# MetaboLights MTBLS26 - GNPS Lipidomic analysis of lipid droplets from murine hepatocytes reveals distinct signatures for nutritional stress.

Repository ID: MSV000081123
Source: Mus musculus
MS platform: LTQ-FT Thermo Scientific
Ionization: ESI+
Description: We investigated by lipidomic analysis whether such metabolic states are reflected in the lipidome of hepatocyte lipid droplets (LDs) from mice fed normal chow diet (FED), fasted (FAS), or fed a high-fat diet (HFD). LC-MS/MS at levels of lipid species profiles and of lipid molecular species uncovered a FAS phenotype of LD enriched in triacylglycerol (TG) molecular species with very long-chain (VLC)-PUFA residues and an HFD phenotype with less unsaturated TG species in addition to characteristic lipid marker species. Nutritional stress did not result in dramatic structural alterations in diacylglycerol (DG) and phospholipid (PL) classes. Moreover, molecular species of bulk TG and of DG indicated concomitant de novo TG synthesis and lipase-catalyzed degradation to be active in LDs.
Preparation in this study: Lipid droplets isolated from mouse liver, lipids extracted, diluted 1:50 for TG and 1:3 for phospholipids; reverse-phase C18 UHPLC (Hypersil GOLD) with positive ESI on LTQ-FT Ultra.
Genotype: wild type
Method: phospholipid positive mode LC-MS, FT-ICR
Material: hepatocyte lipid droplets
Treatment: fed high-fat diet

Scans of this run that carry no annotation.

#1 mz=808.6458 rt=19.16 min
199.2562 / 3; 201.1111 / 25; 203.1511 / 5; 213.1625 / 2; 227.1607 / 3; 245.1879 / 2; 267.2690 / 2; 269.1564 / 11; 271.2707 / 3; 285.1559 / 3; 287.1706 / 13; 293.1818 / 8; 309.1764 / 3; 311.1665 / 12; 337.3189 / 2; 361.0831 / 3; 463.3174 / 72; 465.3142 / 10; 485.2724 / 4; 487.2975 / 100; 489.3177 / 7; 509.3890 / 3; 511.3090 / 11; 573.4835 / 6; 647.4330 / 33; 773.5228 / 8; 791.4836 / 70

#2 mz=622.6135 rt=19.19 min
172.1379 / 3; 196.2245 / 4; 199.0560 / 4; 222.1901 / 5; 227.0571 / 4; 242.2150 / 4; 248.0437 / 2; 264.2301 / 3; 265.7666 / 3; 292.3167 / 4; 293.3622 / 4; 311.3556 / 6; 312.2485 / 8; 313.3257 / 9; 339.1763 / 6; 340.2946 / 17; 341.6815 / 2; 356.3565 / 6; 365.3096 / 3; 366.9518 / 4; 398.4133 / 4; 424.3185 / 2; 450.3154 / 3; 461.4706 / 12; 512.6769 / 10; 528.4059 / 4; 530.4241 / 54; 547.8597 / 3; 548.3640 / 7; 574.5443 / 6; 586.2179 / 3; 604.5399 / 100

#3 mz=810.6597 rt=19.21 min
201.1227 / 31; 202.1801 / 8; 203.1608 / 4; 267.2876 / 3; 269.1747 / 14; 270.1908 / 9; 271.2724 / 3; 285.1370 / 3; 287.2047 / 13; 288.1501 / 9; 293.1762 / 8; 294.2206 / 5; 309.2491 / 3; 311.2122 / 10; 312.1253 / 7; 361.2287 / 4; 362.2564 / 3; 463.3285 / 51; 464.3335 / 59; 465.3328 / 11; 466.3138 / 12; 486.3526 / 4; 487.3597 / 63; 488.3386 / 91; 489.3279 / 6; 490.2973 / 7; 510.3137 / 3; 511.3206 / 7; 512.2768 / 11; 556.4464 / 4; 574.4509 / 8; 647.3823 / 8; 648.4056 / 40; 774.4924 / 13; 792.4969 / 100; 793.4998 / 6

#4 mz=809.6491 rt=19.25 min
201.1165 / 26; 203.2387 / 5; 213.2066 / 2; 227.2145 / 2; 267.2839 / 4; 269.2227 / 15; 271.2157 / 4; 283.1556 / 2; 285.1794 / 4; 287.1724 / 14; 291.2076 / 2; 293.1630 / 9; 309.2024 / 4; 311.1616 / 11; 337.2281 / 2; 361.1950 / 4; 461.3740 / 3; 463.2676 / 69; 463.8678 / 2; 464.4045 / 6; 465.3268 / 14; 485.3107 / 3; 487.2734 / 100; 488.2370 / 10; 489.2976 / 6; 509.2852 / 3; 511.2904 / 10; 555.3724 / 3; 573.4916 / 6; 647.3901 / 32; 648.2776 / 5; 773.5122 / 8; 791.5513 / 62; 792.5449 / 11

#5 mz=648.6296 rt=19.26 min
171.1320 / 3; 207.1333 / 2; 264.2067 / 29; 269.2611 / 30; 287.2284 / 49; 300.2712 / 4; 307.3156 / 3; 327.3184 / 100; 341.3128 / 2; 362.1974 / 11; 363.3214 / 5; 364.1295 / 3; 386.2741 / 3; 406.4194 / 3; 441.1976 / 6; 442.2660 / 17; 450.3267 / 2; 453.2285 / 2; 487.2723 / 39; 512.7720 / 3; 556.4327 / 5; 574.6236 / 5; 581.0413 / 2; 592.4572 / 4; 612.7285 / 5; 630.0840 / 20; 630.5971 / 58; 631.3606 / 33

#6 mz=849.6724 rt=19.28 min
293.3614 / 13; 313.1818 / 3; 522.4963 / 8; 551.6465 / 35; 552.6770 / 9; 573.4991 / 9; 575.4598 / 100; 576.5880 / 39; 578.7273 / 3; 593.3136 / 11; 602.6364 / 4; 603.3636 / 3; 622.7798 / 10; 666.2728 / 4; 790.5719 / 23; 802.4117 / 7; 817.6889 / 14; 831.5074 / 25; 832.5455 / 4

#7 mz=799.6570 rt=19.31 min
184.0681 / 11; 195.1864 / 5; 196.1478 / 10; 198.1605 / 6; 211.2267 / 4; 312.2779 / 4; 313.2664 / 7; 327.1345 / 7; 452.4008 / 12; 453.4456 / 12; 481.2926 / 5; 488.3591 / 4; 490.3156 / 5; 494.4689 / 7; 500.9980 / 4; 515.3491 / 73; 516.3090 / 100; 517.4056 / 22; 542.1418 / 16; 543.2935 / 16; 561.1558 / 5; 577.7746 / 5; 598.6330 / 8; 599.4091 / 4; 604.4667 / 7; 625.6496 / 9; 626.4936 / 33; 627.7167 / 7; 637.6483 / 6; 685.5321 / 4; 713.6458 / 6; 714.5618 / 5; 753.6411 / 4; 764.6224 / 6; 781.6542 / 21; 782.4947 / 6

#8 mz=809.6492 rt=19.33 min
201.1016 / 24; 203.1595 / 4; 267.1819 / 3; 269.1920 / 16; 271.1947 / 3; 285.1664 / 3; 287.1888 / 12; 291.1475 / 2; 293.2004 / 6; 309.2153 / 4; 311.2106 / 9; 361.2985 / 4; 463.2818 / 55; 464.3199 / 4; 465.3210 / 17; 485.3594 / 3; 487.2798 / 100; 488.3276 / 7; 489.3104 / 8; 509.3006 / 3; 511.2860 / 10; 555.4423 / 2; 573.3633 / 4; 647.4217 / 29; 648.5706 / 3; 773.4875 / 8; 791.5209 / 59; 792.5461 / 10

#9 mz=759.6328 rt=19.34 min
201.0963 / 6; 203.1112 / 4; 259.1666 / 3; 269.1813 / 15; 270.3280 / 3; 281.0216 / 3; 287.1844 / 27; 288.1339 / 4; 311.1928 / 4; 437.2903 / 100; 438.2909 / 23; 439.2980 / 2; 461.2975 / 4; 463.3060 / 9; 487.3176 / 22; 488.3016 / 5; 597.3499 / 28; 598.3903 / 12; 723.4812 / 5; 724.4971 / 3; 741.4799 / 54; 742.5046 / 23

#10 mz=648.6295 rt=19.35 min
171.2220 / 2; 173.1751 / 3; 185.2289 / 3; 200.9966 / 3; 247.3071 / 2; 269.2587 / 24; 282.3075 / 8; 287.1545 / 35; 300.2269 / 3; 308.2865 / 4; 309.0928 / 3; 320.1331 / 2; 326.3183 / 3; 327.1825 / 100; 343.2180 / 5; 346.3657 / 3; 361.3220 / 3; 362.2635 / 3; 386.2345 / 3; 436.5044 / 2; 441.3206 / 3; 442.3717 / 7; 454.5033 / 2; 487.3897 / 46; 504.3322 / 2; 592.1332 / 2; 627.8615 / 3; 630.5037 / 85; 631.4009 / 28

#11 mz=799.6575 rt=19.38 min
184.1740 / 5; 200.0563 / 4; 211.9684 / 3; 252.0488 / 7; 255.2292 / 7; 303.1371 / 3; 451.2907 / 18; 452.3923 / 32; 453.4529 / 20; 468.0556 / 4; 491.3197 / 5; 493.4081 / 3; 494.5027 / 4; 512.3127 / 4; 514.6848 / 3; 515.3893 / 77; 516.3781 / 100; 517.4434 / 33; 526.4193 / 3; 541.4711 / 8; 542.3591 / 7; 543.4073 / 21; 604.4440 / 4; 614.5529 / 11; 625.3235 / 6; 626.4218 / 40; 627.3104 / 4; 636.3324 / 6; 637.5467 / 8; 701.4894 / 3; 711.3697 / 8; 713.4843 / 7; 739.6835 / 3; 764.7704 / 5; 781.5884 / 35; 782.4223 / 14

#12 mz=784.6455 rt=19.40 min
201.0975 / 6; 203.1238 / 3; 269.1826 / 11; 285.1615 / 2; 287.1737 / 20; 337.2151 / 6; 437.3706 / 5; 438.3112 / 4; 439.3368 / 5; 440.2924 / 5; 461.2414 / 2; 463.2904 / 100; 465.2858 / 5; 487.3003 / 18; 513.3429 / 2; 531.3944 / 2; 549.4589 / 6; 623.4294 / 40; 749.5671 / 10; 766.6161 / 4; 767.5024 / 76

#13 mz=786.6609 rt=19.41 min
201.0885 / 6; 203.1300 / 3; 259.1636 / 2; 269.2275 / 9; 270.2038 / 6; 285.2615 / 2; 287.1953 / 17; 288.1613 / 11; 337.2630 / 2; 338.3141 / 3; 463.3175 / 59; 464.3015 / 78; 465.3286 / 5; 466.3560 / 3; 487.2928 / 9; 488.3227 / 16; 514.3677 / 2; 550.3971 / 5; 623.4855 / 9; 624.4363 / 42; 750.5198 / 14; 768.4923 / 100; 769.4950 / 2

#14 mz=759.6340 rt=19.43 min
201.0911 / 6; 203.1104 / 5; 259.2003 / 3; 269.1776 / 14; 270.2307 / 2; 281.0149 / 2; 287.1777 / 30; 288.1714 / 4; 311.2356 / 5; 436.7479 / 2; 437.3035 / 100; 438.2736 / 18; 439.3053 / 5; 463.3065 / 5; 487.3085 / 23; 488.3517 / 5; 597.3840 / 26; 598.3624 / 9; 723.4980 / 5; 724.5034 / 3; 741.4622 / 46; 742.4981 / 16

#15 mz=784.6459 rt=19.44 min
201.1039 / 5; 203.1365 / 3; 259.2139 / 2; 269.1897 / 12; 285.1778 / 2; 287.1749 / 17; 337.1999 / 5; 437.2823 / 4; 438.3081 / 3; 439.2635 / 4; 440.2662 / 3; 463.2781 / 100; 465.2760 / 5; 485.2382 / 2; 487.2714 / 19; 513.4395 / 3; 549.4480 / 5; 623.4280 / 39; 749.5080 / 10; 766.4673 / 3; 767.5216 / 76

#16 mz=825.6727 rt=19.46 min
198.1754 / 4; 451.3653 / 3; 454.2742 / 3; 475.1024 / 14; 493.5413 / 4; 515.4337 / 5; 523.6581 / 3; 525.3945 / 14; 539.1346 / 3; 542.4936 / 8; 543.5952 / 4; 550.3663 / 10; 551.4780 / 100; 552.4873 / 13; 568.4992 / 3; 569.5378 / 4; 577.4952 / 6; 578.4175 / 3; 578.9572 / 3; 579.6987 / 6; 597.4811 / 7; 731.0747 / 7; 731.5933 / 9; 733.8943 / 5; 757.7254 / 3; 763.1420 / 3; 764.6290 / 5; 765.4036 / 9; 766.5539 / 9; 778.4178 / 3; 779.5279 / 5; 781.4807 / 6; 782.5942 / 3; 789.2878 / 7; 806.8325 / 4; 807.5247 / 6

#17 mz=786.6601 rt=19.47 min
201.0964 / 7; 203.1201 / 3; 259.1976 / 2; 269.2375 / 8; 270.1496 / 6; 285.2421 / 2; 286.2033 / 2; 287.2043 / 16; 288.1967 / 12; 337.1961 / 3; 338.2751 / 3; 438.3268 / 2; 463.3067 / 61; 464.3023 / 84; 465.3643 / 8; 466.3553 / 5; 486.3858 / 2; 487.3140 / 10; 488.2953 / 15; 550.3161 / 5; 623.4572 / 9; 624.4075 / 38; 625.4263 / 5; 750.4986 / 14; 751.5664 / 2; 768.5045 / 100; 769.5503 / 11

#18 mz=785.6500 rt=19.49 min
201.1473 / 6; 203.1163 / 4; 269.1974 / 11; 285.2565 / 2; 287.1766 / 20; 337.1829 / 4; 462.7672 / 2; 463.3076 / 100; 464.3494 / 7; 465.3601 / 6; 487.2863 / 18; 549.3806 / 4; 623.3859 / 36; 624.3173 / 4; 749.5283 / 8; 767.4749 / 72; 768.4549 / 9

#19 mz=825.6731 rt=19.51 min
198.1490 / 12; 226.1398 / 6; 247.2278 / 4; 249.0878 / 8; 336.3152 / 4; 411.1810 / 5; 475.4804 / 14; 479.4102 / 11; 493.4949 / 9; 494.5913 / 5; 495.5069 / 4; 504.3969 / 3; 517.4659 / 6; 523.3179 / 4; 525.3680 / 8; 541.2741 / 4; 542.5952 / 4; 543.3702 / 11; 550.3446 / 12; 551.3696 / 100; 552.4459 / 10; 568.4032 / 3; 569.5461 / 9; 571.1968 / 8; 578.5226 / 7; 579.6176 / 9; 620.9100 / 6; 731.1750 / 5; 738.5034 / 4; 756.8671 / 9; 763.3543 / 6; 765.6038 / 7; 766.4435 / 17; 779.1739 / 11; 781.5530 / 9; 807.7855 / 9

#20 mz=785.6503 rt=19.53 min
201.1036 / 6; 203.1682 / 3; 269.1992 / 9; 285.2378 / 3; 287.1948 / 18; 337.2242 / 4; 463.2898 / 100; 464.3480 / 8; 465.3210 / 5; 485.2701 / 2; 487.2963 / 19; 549.4176 / 4; 623.4214 / 32; 624.4072 / 3; 749.5164 / 10; 767.4935 / 66; 768.5417 / 7

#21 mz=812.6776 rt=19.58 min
184.1577 / 6; 201.2446 / 9; 269.3082 / 5; 287.2207 / 13; 288.2916 / 7; 369.2508 / 3; 461.4505 / 3; 463.3848 / 24; 464.2514 / 9; 465.3077 / 6; 466.4756 / 5; 487.1436 / 12; 488.2721 / 9; 489.2704 / 17; 490.3023 / 38; 491.3907 / 10; 492.4664 / 6; 494.3105 / 5; 513.3272 / 8; 514.3895 / 9; 518.2040 / 3; 539.4803 / 4; 576.4758 / 4; 625.6385 / 3; 627.6555 / 4; 649.3554 / 6; 650.4553 / 43; 651.5131 / 9; 668.6156 / 3; 709.6520 / 3; 729.3415 / 4; 767.5046 / 9; 776.5999 / 6; 777.6498 / 6; 794.5679 / 100; 795.6658 / 27

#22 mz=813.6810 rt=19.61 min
184.1887 / 7; 269.1200 / 6; 297.2393 / 5; 301.2760 / 3; 327.2814 / 3; 349.2161 / 2; 463.4614 / 9; 464.1203 / 4; 465.4065 / 3; 485.3432 / 18; 487.2301 / 8; 489.2741 / 10; 490.3861 / 6; 491.4223 / 10; 492.4267 / 4; 509.2932 / 100; 516.5950 / 2; 531.2538 / 21; 533.3483 / 31; 535.3557 / 4; 559.5845 / 4; 628.6050 / 3; 632.6320 / 2; 647.2753 / 3; 651.4351 / 10; 669.5001 / 96; 671.4795 / 6; 699.6086 / 3; 744.6937 / 10; 761.7089 / 2; 767.4701 / 7; 770.6078 / 3; 777.6490 / 4; 794.6801 / 5; 795.5189 / 38; 796.7080 / 5

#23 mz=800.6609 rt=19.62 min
195.0909 / 5; 213.0000 / 6; 262.3181 / 28; 327.2171 / 16; 381.3636 / 6; 450.8182 / 7; 464.5096 / 15; 473.0909 / 6; 490.2282 / 13; 499.2727 / 7; 516.5455 / 6; 517.5930 / 21; 527.3687 / 23; 530.1818 / 8; 535.4898 / 14; 543.4626 / 35; 544.3831 / 100; 628.4545 / 6; 655.2728 / 6; 741.4546 / 7; 780.1818 / 6; 781.5487 / 44; 782.5331 / 25; 783.8182 / 6

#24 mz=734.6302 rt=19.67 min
263.2968 / 2; 437.2688 / 39; 463.2993 / 76; 465.2873 / 5; 573.4122 / 100; 699.4940 / 10; 717.4415 / 47

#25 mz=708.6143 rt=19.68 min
263.2989 / 3; 409.2964 / 6; 411.2801 / 44; 435.2760 / 6; 437.2841 / 97; 439.2213 / 3; 463.3099 / 50; 465.3165 / 22; 547.3943 / 100; 575.3998 / 5; 663.3282 / 2; 691.3723 / 19

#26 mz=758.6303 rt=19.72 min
201.1380 / 11; 203.0822 / 5; 257.2163 / 2; 259.1556 / 2; 267.1459 / 8; 269.2637 / 13; 285.1380 / 10; 287.1758 / 27; 311.2278 / 4; 436.7502 / 2; 437.2968 / 100; 439.2896 / 45; 485.2781 / 8; 487.2867 / 23; 597.3722 / 30; 723.4166 / 4; 741.4118 / 47; 741.9458 / 3

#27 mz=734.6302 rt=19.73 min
201.1837 / 2; 263.2711 / 2; 437.2780 / 39; 439.2779 / 2; 461.2858 / 2; 463.3146 / 74; 465.3267 / 6; 573.4030 / 100; 699.4847 / 8; 717.4480 / 46

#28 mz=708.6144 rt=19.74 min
263.1491 / 3; 409.2588 / 6; 411.3010 / 41; 435.2787 / 7; 437.2817 / 96; 439.3070 / 4; 463.2722 / 47; 465.3517 / 24; 547.3739 / 100; 547.9305 / 2; 575.3981 / 5; 663.2910 / 3; 691.4265 / 21

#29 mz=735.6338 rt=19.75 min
201.0972 / 2; 263.1555 / 2; 437.2987 / 42; 438.2965 / 20; 461.2684 / 3; 463.2981 / 81; 464.3173 / 36; 465.3133 / 6; 466.4029 / 3; 573.4088 / 100; 574.4233 / 59; 699.5063 / 8; 700.6213 / 7; 717.4854 / 44; 718.4579 / 38

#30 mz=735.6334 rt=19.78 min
201.2185 / 3; 263.1867 / 3; 435.2433 / 2; 437.3124 / 42; 438.3140 / 15; 439.4054 / 3; 461.2614 / 4; 463.2943 / 86; 464.2949 / 32; 465.3090 / 7; 466.4257 / 2; 573.4518 / 100; 574.4443 / 49; 699.5219 / 9; 700.4972 / 6; 717.4344 / 41; 718.4610 / 32

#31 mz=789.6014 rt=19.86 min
351.1948 / 30; 439.2707 / 15; 440.3238 / 4; 441.3805 / 6; 442.2731 / 5; 461.2780 / 33; 485.3760 / 8; 509.2935 / 10; 511.2668 / 7; 533.2637 / 100; 623.4061 / 12; 627.5142 / 2; 645.4334 / 98; 771.5635 / 8

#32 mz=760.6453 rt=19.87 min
437.3418 / 4; 438.3229 / 3; 439.3727 / 3; 440.3046 / 3; 461.2805 / 5; 463.2943 / 41; 465.3214 / 7; 489.3131 / 4; 599.4401 / 48; 725.4703 / 9; 742.5046 / 3; 743.5087 / 100

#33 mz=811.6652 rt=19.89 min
201.1118 / 3; 227.1594 / 3; 265.2258 / 3; 269.1736 / 2; 293.1602 / 12; 311.1824 / 18; 339.2245 / 3; 463.3222 / 6; 465.3124 / 100; 466.3701 / 13; 489.3113 / 8; 511.3281 / 15; 512.3757 / 2; 649.3909 / 19; 650.3337 / 4; 775.5092 / 3; 793.4987 / 31; 794.5508 / 8

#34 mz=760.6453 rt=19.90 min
437.3169 / 4; 438.3369 / 2; 439.2990 / 2; 440.3357 / 2; 461.2853 / 5; 463.2932 / 40; 465.2842 / 7; 489.2896 / 4; 599.4462 / 51; 725.4987 / 8; 742.9062 / 3; 743.5379 / 100

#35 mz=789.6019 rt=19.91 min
312.1245 / 2; 351.1205 / 34; 439.2747 / 14; 440.2692 / 4; 441.3246 / 8; 442.3671 / 10; 443.3230 / 4; 461.2696 / 37; 485.3492 / 3; 509.2780 / 7; 511.3589 / 5; 533.2724 / 100; 623.4482 / 14; 627.6055 / 4; 644.8464 / 2; 645.4209 / 92; 771.4977 / 10

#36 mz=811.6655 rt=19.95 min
201.1214 / 2; 227.2219 / 3; 265.2793 / 2; 269.1682 / 3; 293.2025 / 11; 311.2269 / 19; 339.2618 / 3; 463.2989 / 4; 465.3336 / 100; 466.3054 / 8; 489.2973 / 4; 511.3267 / 15; 649.5096 / 18; 650.4424 / 2; 793.5208 / 28; 794.5692 / 5

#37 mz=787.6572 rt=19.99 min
184.0742 / 2; 201.2088 / 3; 227.1940 / 3; 228.2061 / 2; 229.0997 / 3; 293.2303 / 13; 294.1390 / 15; 295.1711 / 10; 311.1664 / 16; 312.1995 / 19; 313.1895 / 16; 314.1935 / 6; 315.2448 / 3; 368.2951 / 3; 439.3044 / 43; 440.3251 / 100; 441.3462 / 92; 442.3134 / 30; 463.2106 / 2; 464.2784 / 5; 465.3257 / 4; 489.3548 / 5; 490.3435 / 3; 511.2694 / 5; 512.3322 / 12; 513.2725 / 17; 514.3712 / 8; 624.4512 / 8; 625.4815 / 20; 626.4395 / 25; 751.6381 / 2; 752.6086 / 4; 769.5173 / 30; 770.5314 / 62

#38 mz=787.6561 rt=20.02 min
201.1825 / 4; 228.1625 / 2; 269.2772 / 4; 293.2006 / 13; 294.2003 / 17; 295.1155 / 7; 311.2225 / 15; 312.2197 / 21; 313.2227 / 13; 314.1967 / 5; 368.1741 / 3; 439.3818 / 42; 440.3325 / 100; 441.3353 / 97; 442.3701 / 25; 463.2956 / 5; 464.3199 / 6; 489.3753 / 4; 490.3535 / 3; 511.1919 / 3; 512.3040 / 12; 513.3007 / 15; 514.3298 / 5; 624.4283 / 8; 625.4856 / 26; 626.4664 / 17; 751.5966 / 3; 752.5181 / 3; 769.4861 / 37; 770.4406 / 52

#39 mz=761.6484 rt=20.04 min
261.1475 / 4; 437.2908 / 5; 439.3002 / 4; 461.2967 / 8; 462.3737 / 2; 463.3264 / 41; 464.3144 / 11; 465.3275 / 15; 466.3771 / 3; 489.2929 / 7; 598.9196 / 2; 599.4574 / 56; 600.4549 / 19; 725.4805 / 10; 726.5258 / 5; 743.5118 / 100; 744.5201 / 36

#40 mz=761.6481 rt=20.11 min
201.0879 / 2; 243.2653 / 2; 261.1625 / 3; 269.1621 / 4; 287.1806 / 9; 437.3077 / 6; 439.3118 / 25; 440.3376 / 5; 461.2901 / 10; 462.3097 / 2; 463.3271 / 37; 464.3156 / 9; 465.2920 / 20; 466.3328 / 4; 487.3281 / 5; 489.3138 / 8; 599.4095 / 60; 600.4170 / 18; 725.5345 / 12; 726.5224 / 4; 743.5021 / 100; 744.4528 / 41
